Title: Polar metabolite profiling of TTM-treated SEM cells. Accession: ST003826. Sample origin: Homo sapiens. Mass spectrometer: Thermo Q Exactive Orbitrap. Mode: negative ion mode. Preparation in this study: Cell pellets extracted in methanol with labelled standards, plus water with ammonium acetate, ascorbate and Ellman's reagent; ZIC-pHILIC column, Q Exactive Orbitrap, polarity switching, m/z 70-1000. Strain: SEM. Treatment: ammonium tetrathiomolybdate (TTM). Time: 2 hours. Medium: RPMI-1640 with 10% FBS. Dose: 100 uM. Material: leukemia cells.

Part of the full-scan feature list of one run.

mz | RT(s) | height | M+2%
287.004 | 716 | 3.9e5 | -
396.969 | 716 | 3.4e5 | -
71.014 | 716 | 3.0e5 | -
246.061 | 716 | 2.6e5 | -
322.077 | 716 | 2.5e5 | -
96.960 | 717 | 2.3e6 | -
264.035 | 717 | 3.5e5 | -
216.909 | 717 | 3.1e5 | -
246.025 | 717 | 2.5e5 | -
328.979 | 717 | 2.1e5 | -
198.004 | 718 | 1.3e6 | -
186.004 | 718 | 3.9e5 | -
118.942 | 718 | 3.4e5 | -
145.050 | 718 | 2.4e5 | -
194.927 | 718 | 2.3e5 | -
365.993 | 718 | 2.2e5 | -
272.040 | 719 | 3.2e6 | -
271.009 | 719 | 3.1e6 | -
318.046 | 719 | 1.4e6 | -
174.040 | 719 | 9.9e5 | -
312.007 | 719 | 6.3e5 | -
274.056 | 719 | 5.0e5 | -
289.949 | 719 | 3.1e5 | -
311.004 | 720 | 8.6e5 | -
208.937 | 720 | 3.2e5 | -
319.066 | 720 | 3.2e5 | -
227.201 | 720 | 2.2e5 | -
234.025 | 721 | 6.1e5 | -
160.061 | 721 | 3.6e5 | -
290.967 | 721 | 3.3e5 | -
142.051 | 721 | 2.9e5 | -
128.035 | 724 | 3.3e6 | -
173.009 | 724 | 2.3e6 | -
288.949 | 724 | 2.2e6 | -
423.078 | 724 | 5.7e5 | -
287.953 | 724 | 5.6e5 | -
270.938 | 724 | 5.2e5 | -
329.062 | 724 | 3.4e5 | -
402.010 | 724 | 2.6e5 | -
131.035 | 725 | 1.4e6 | -
